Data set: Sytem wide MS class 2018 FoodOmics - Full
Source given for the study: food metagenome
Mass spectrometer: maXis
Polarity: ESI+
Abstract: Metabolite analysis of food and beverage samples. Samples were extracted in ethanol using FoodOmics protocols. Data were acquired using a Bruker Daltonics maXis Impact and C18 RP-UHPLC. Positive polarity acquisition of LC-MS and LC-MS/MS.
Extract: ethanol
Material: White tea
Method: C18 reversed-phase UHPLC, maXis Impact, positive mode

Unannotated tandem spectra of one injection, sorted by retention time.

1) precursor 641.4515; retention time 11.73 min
231.2122	2
233.0760	100
234.0804	14
235.0924	11
236.0983	3
639.5161	4
641.4528	96

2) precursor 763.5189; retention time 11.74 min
98.0721	5
101.0711	100
102.0732	8
641.4478	6
642.4583	3
759.5999	5
760.5933	16
761.6088	12

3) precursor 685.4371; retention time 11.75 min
685.4367	100

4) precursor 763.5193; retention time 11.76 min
98.0702	5
101.0705	100
641.4601	4
759.5740	5
760.5912	17
761.5782	15
763.5154	7

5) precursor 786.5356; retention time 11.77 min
123.0923	8
124.0875	100
125.0853	17
184.0726	7
345.1724	3
607.3895	3
619.4724	6
782.8555	3
783.5635	10
784.5617	4

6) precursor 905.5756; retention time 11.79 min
226.9487	4
555.2396	6
581.2128	18
582.2140	6
587.2639	7
592.2736	4
607.2554	5
613.2347	8
614.2465	4
625.2714	13
627.2532	4
628.2471	4
631.2540	100
632.2534	21
902.5569	5
903.5625	14
903.6872	5
905.5818	62

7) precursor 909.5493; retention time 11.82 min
226.9425	3
555.2377	12
556.2444	5
558.2269	3
581.2122	15
582.2164	10
587.2596	5
599.2213	6
613.2435	6
631.2542	100
632.2539	43
633.2531	11
757.5775	4
771.5536	4
905.5815	15
906.5834	15
907.5934	11
909.5511	63

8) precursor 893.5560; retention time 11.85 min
539.2404	100
540.2452	36
541.2434	5
584.2316	3
609.2635	3
610.2667	5
611.2706	6
612.2880	2
614.2478	3
615.2563	23
616.2610	8
617.2674	3
755.5553	2
889.5770	8
890.5860	3
891.5784	3
893.5588	30

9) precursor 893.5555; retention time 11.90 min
539.2416	100
540.2463	41
541.2463	8
583.2287	4
584.2352	2
614.2506	3
615.2570	29
616.2605	12
617.2624	3
893.5577	41

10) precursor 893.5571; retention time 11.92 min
539.2426	100
540.2449	42
541.2471	7
583.2292	3
584.2313	2
614.2502	3
615.2577	29
616.2631	13
617.2664	2
893.5560	34

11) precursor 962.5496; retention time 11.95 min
539.2413	100
540.2418	28
541.2385	4
561.2254	15
584.2326	4
605.2122	7
615.2541	47
616.2591	15
617.2600	4
619.2365	4
637.2416	6
893.5557	74
894.5594	37
895.5635	12
896.5541	4
915.5379	15
916.5372	14
933.5505	4

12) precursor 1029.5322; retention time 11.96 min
539.1881	5
539.2430	100
540.2479	36
541.2412	7
583.2302	6
614.2470	7
615.2548	34
616.2678	19
893.5528	72
894.5570	58
895.5576	13

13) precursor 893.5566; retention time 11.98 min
539.2424	100
540.2460	33
541.2478	6
583.2322	3
614.2482	3
615.2587	22
616.2606	11
893.5558	31

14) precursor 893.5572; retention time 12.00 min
539.2424	100
540.2455	38
541.2470	8
583.2314	4
614.2502	3
615.2589	27
616.2610	10
617.2629	2
893.5562	31

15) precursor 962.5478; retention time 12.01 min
539.2410	100
540.2474	28
541.2455	7
561.2254	15
562.2249	5
583.2341	6
605.2104	7
614.2567	4
615.2574	37
616.2623	13
619.2327	4
893.5573	83
894.5600	35
895.5660	13
915.5456	12
916.5402	6
959.6295	4
960.1572	4

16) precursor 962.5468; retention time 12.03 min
226.9507	6
539.1813	4
539.2427	100
540.2442	34
541.2505	10
561.2217	10
583.2367	7
605.2110	8
614.2566	4
615.2592	28
616.2619	14
617.2606	4
619.2300	4
893.5588	60
894.5581	40
895.5615	13
915.5373	17
916.5388	10

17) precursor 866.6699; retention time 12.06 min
533.2545	44
534.2557	6
592.2684	41
593.2755	100
594.2799	16
866.6677	11

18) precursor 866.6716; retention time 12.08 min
533.2535	43
534.2573	9
592.2692	42
593.2751	100
594.2788	18
863.4996	4
864.4965	2
866.6699	55

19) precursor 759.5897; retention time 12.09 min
184.0738	9
347.1826	11
348.1753	4
349.1976	26
351.2138	33
352.2238	8
591.4765	12
592.4885	5
629.4568	6
756.5618	14
757.5732	73
759.5892	100

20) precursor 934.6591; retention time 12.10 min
90.9767	5
226.9530	5
863.4957	10
864.5097	6
866.6716	100
867.6757	53
868.6755	17
869.6705	4
888.6398	5
931.5925	7
931.6857	5

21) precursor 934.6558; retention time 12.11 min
226.9524	7
863.4980	9
864.4998	6
865.5061	5
866.6681	100
867.6755	50
868.6760	11
888.6516	4
931.6577	4
931.7086	4

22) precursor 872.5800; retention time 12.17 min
533.2556	40
534.2620	11
592.2682	45
593.2104	5
593.2777	100
594.2771	46
595.2797	8
667.4774	8
732.6517	7
733.6488	8
803.6050	5
868.6844	25
869.6216	6
869.6832	10
870.6780	6
872.5750	80

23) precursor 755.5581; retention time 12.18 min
184.0721	51
347.1871	48
349.1892	24
351.2132	100
352.2177	19
752.5847	17
755.5615	95

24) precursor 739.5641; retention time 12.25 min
317.2093	48
318.2107	16
676.5881	3
736.5866	2
737.5150	5
737.5827	3
739.5647	100

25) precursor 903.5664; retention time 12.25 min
515.2422	13
516.2494	7
553.2239	10
575.2662	54
576.2674	26
577.2750	10
607.2585	10
625.2599	6
627.2401	7
661.3051	100
662.3072	56
663.3102	14
872.5497	6
886.5631	7
887.5673	6
901.5442	9
901.6719	6
903.5626	59

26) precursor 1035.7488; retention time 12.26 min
158.9652	5
226.9516	6
866.6870	9
867.6706	6
1035.7507	100

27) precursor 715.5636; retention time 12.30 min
293.1766	3
293.2088	42
294.2146	9
317.8779	6
423.3627	8
445.3451	6
712.9648	4
713.5769	4
713.9742	4
715.5638	100

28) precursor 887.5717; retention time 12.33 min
226.9504	2
533.2526	3
539.2434	5
575.2599	2
593.2368	3
593.2780	4
594.2749	3
609.2604	2
611.2469	2
761.6117	2
827.5513	3
884.5303	2
887.5684	100

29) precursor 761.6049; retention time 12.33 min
319.2294	3
335.2150	4
337.2333	3
349.1999	5
351.2123	27
352.2166	6
353.2280	26
354.2386	5
740.5710	4
741.5772	2
757.5781	2
758.5799	15
759.5920	100
761.6058	66

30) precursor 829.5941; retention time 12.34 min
351.2192	7
353.2303	10
757.5635	7
758.5756	8
759.5882	51
760.5928	33
761.6063	100
762.6082	48
763.6094	14

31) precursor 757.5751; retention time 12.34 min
184.0689	23
335.2247	17
347.1833	27
349.1921	24
351.2158	80
352.2191	16
353.2285	72
755.5577	93
757.5773	100

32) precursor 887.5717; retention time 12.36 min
158.9649	2
539.2396	10
575.2618	3
593.2726	8
594.2700	2
608.2605	3
609.2833	2
611.2454	2
615.2587	3
887.5690	100

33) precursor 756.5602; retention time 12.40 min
184.0716	15
317.2091	20
347.1802	21
349.1970	13
351.2130	100
352.2222	13
353.2324	36
739.5639	14
740.5671	14
753.5557	16
753.6136	18
754.5552	10
756.5564	23

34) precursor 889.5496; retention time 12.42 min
533.2219	16
539.2443	100
540.2446	30
561.2148	10
575.2656	7
593.2396	82
594.2458	30
595.2452	8
610.2425	8
611.2484	32
612.2557	23
615.2582	42
616.2577	13
759.5876	10
871.5377	6
886.5502	8
887.5687	19
889.5391	18

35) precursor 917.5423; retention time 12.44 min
517.2239	14
518.2294	9
535.2327	10
551.2354	9
552.2365	35
553.2369	14
579.2266	21
580.2275	11
595.2523	13
621.2346	25
622.2349	13
639.2457	100
640.2481	69
848.6610	12
899.5291	29
900.5402	21
915.6328	10
917.5375	25

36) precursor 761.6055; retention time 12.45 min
184.0709	5
319.2308	3
349.1984	7
350.2048	4
351.2146	30
352.2091	5
353.2308	34
354.2365	3
741.5773	4
757.5878	3
758.5758	28
759.5892	98
761.6065	100

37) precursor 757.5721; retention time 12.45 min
184.0759	7
317.2115	7
319.2265	5
345.1665	10
347.1804	32
349.1978	27
350.2044	8
351.2145	44
352.2209	6
353.2306	35
354.2388	5
715.5632	5
741.5897	9
754.5501	17
755.5625	55
757.5742	100

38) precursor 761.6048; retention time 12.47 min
319.2235	3
349.1533	2
349.2004	9
350.2001	3
351.2123	20
352.2208	3
353.2297	42
354.2343	9
355.2370	3
741.5787	4
743.5762	2
757.5603	2
758.5761	27
759.5864	63
759.6673	5
761.6063	100

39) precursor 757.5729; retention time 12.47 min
184.0769	6
319.2287	5
347.1829	24
348.1833	6
349.1988	31
350.1997	12
351.2137	22
353.2334	26
354.2331	6
368.9476	6
741.5868	8
754.5448	17
755.5575	65
757.5772	100

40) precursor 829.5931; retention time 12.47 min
262.2497	7
351.2103	7
353.2352	9
758.5782	10
759.5922	39
760.5981	17
761.6081	100
762.6074	60
763.6259	9
764.6251	6
827.5758	5

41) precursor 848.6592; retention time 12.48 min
778.5309	5
845.6080	5
846.6213	7
848.6619	100

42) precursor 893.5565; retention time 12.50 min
538.2316	3
539.2426	100
540.2438	50
541.2481	9
555.2545	3
583.2350	6
584.2292	2
614.2550	6
615.2576	54
616.2634	27
617.2619	5
757.5710	2
758.5809	2
759.5934	9
760.5851	4
761.6055	8
762.6267	2
893.5556	80

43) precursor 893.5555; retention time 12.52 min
539.2436	100
540.2449	37
541.2501	8
570.2551	2
583.2357	6
584.2349	3
614.2460	2
615.2570	46
616.2633	20
617.2662	5
757.5802	3
758.5854	3
759.5865	6
760.5959	2
761.5961	3
890.5981	2
891.6310	2
893.5563	57

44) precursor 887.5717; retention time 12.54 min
473.2370	9
487.2376	6
515.2448	21
516.2490	6
533.2542	5
539.2411	40
547.2739	9
575.2672	83
576.2713	42
577.2691	14
593.2402	6
607.2944	12
611.2443	10
612.2473	6
615.2609	14
869.5461	5
870.5567	9
885.5541	100

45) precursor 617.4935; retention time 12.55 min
209.1149	81
210.1204	6
457.9716	6
475.9877	7
477.9868	9
540.0092	17
558.0163	8
615.5762	18
617.4935	100

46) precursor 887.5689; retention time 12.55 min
158.9610	4
226.9509	8
459.2265	4
473.2340	4
515.2427	15
516.2436	5
539.2429	13
575.2659	44
576.2662	23
577.2820	5
593.2355	5
607.2865	7
611.2519	11
615.2562	9
869.5613	4
885.5554	100
885.7098	3
887.5701	26

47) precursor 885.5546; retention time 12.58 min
515.2414	3
533.2497	1
575.2626	11
576.2658	2
593.2424	4
606.2821	2
607.2866	2
609.2655	3
610.2463	3
611.2529	8
612.2488	4
739.5593	2
747.5954	2
825.5014	1
881.6899	3
882.6782	2
883.5477	1
885.5547	100

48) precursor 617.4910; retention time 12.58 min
209.1144	80
210.1169	12
477.9875	8
540.0044	25
615.5820	35
617.4924	100

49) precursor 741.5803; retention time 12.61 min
317.2080	46
318.2166	11
319.2242	18
321.2413	10
331.1898	30
729.4944	7
739.5643	57
741.5792	100

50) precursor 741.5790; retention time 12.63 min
317.2094	46
318.2118	9
319.2247	24
320.2288	5
321.2399	17
331.1889	24
332.1910	5
333.2042	5
445.3415	6
487.3547	4
709.4666	4
729.1546	5
739.5670	36
741.5782	100

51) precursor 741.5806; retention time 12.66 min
317.2076	15
318.2123	3
319.2234	31
320.2342	10
321.2421	9
322.2449	4
331.1878	21
332.1889	4
445.3485	3
738.5543	5
739.5622	25
741.5791	100

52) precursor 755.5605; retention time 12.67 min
184.0751	8
347.1837	19
348.1827	6
349.1966	13
351.2220	5
617.5212	4
690.6372	5
753.5357	7
753.5842	7
755.5581	100

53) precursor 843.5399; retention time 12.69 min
503.2465	45
504.2473	19
521.2362	6
565.2448	100
566.2473	39
567.2529	8
773.6052	6
776.6141	7
843.5495	17

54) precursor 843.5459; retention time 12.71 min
317.8777	4
503.2446	49
504.2486	19
521.2551	14
522.2605	5
565.2435	100
566.2472	39
567.2533	9
567.3140	4
773.5719	5
843.5419	20

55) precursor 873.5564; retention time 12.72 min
329.1749	5
535.2382	47
536.2366	12
537.2473	5
592.2682	7
593.2726	22
594.2523	24
595.2566	100
596.2610	41
597.2626	9
737.5456	8
738.5599	8
739.5640	14
740.5656	5
741.5800	8
743.5979	6
871.5779	15
873.5527	94

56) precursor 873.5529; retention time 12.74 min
535.2340	55
536.2368	21
537.2409	8
551.2590	4
592.2634	7
593.2820	15
594.2470	29
595.2534	100
596.2576	42
597.2563	12
737.5547	6
738.5608	3
739.5697	8
740.5561	5
741.5698	6
743.5970	5
871.5806	6
873.5550	95

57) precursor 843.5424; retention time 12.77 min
491.2075	3
503.2444	41
504.2479	16
505.2447	2
521.2529	10
522.2573	4
564.2413	3
565.2444	100
566.2488	42
567.2474	9
773.6013	2
843.5433	15

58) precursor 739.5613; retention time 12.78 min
317.2066	6
319.2237	18
320.2311	11
321.2417	8
329.1728	56
330.1747	10
331.1879	30
332.1903	7
737.5466	100
739.5627	93

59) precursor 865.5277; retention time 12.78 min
499.2545	6
587.2272	100
588.2308	34
589.2408	5
605.2333	4
863.4871	15
865.5214	38

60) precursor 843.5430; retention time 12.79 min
491.2090	2
503.2452	51
504.2473	22
505.2512	4
521.2557	14
522.2585	5
564.2296	3
565.2455	100
566.2479	39
567.2487	8
843.5433	16
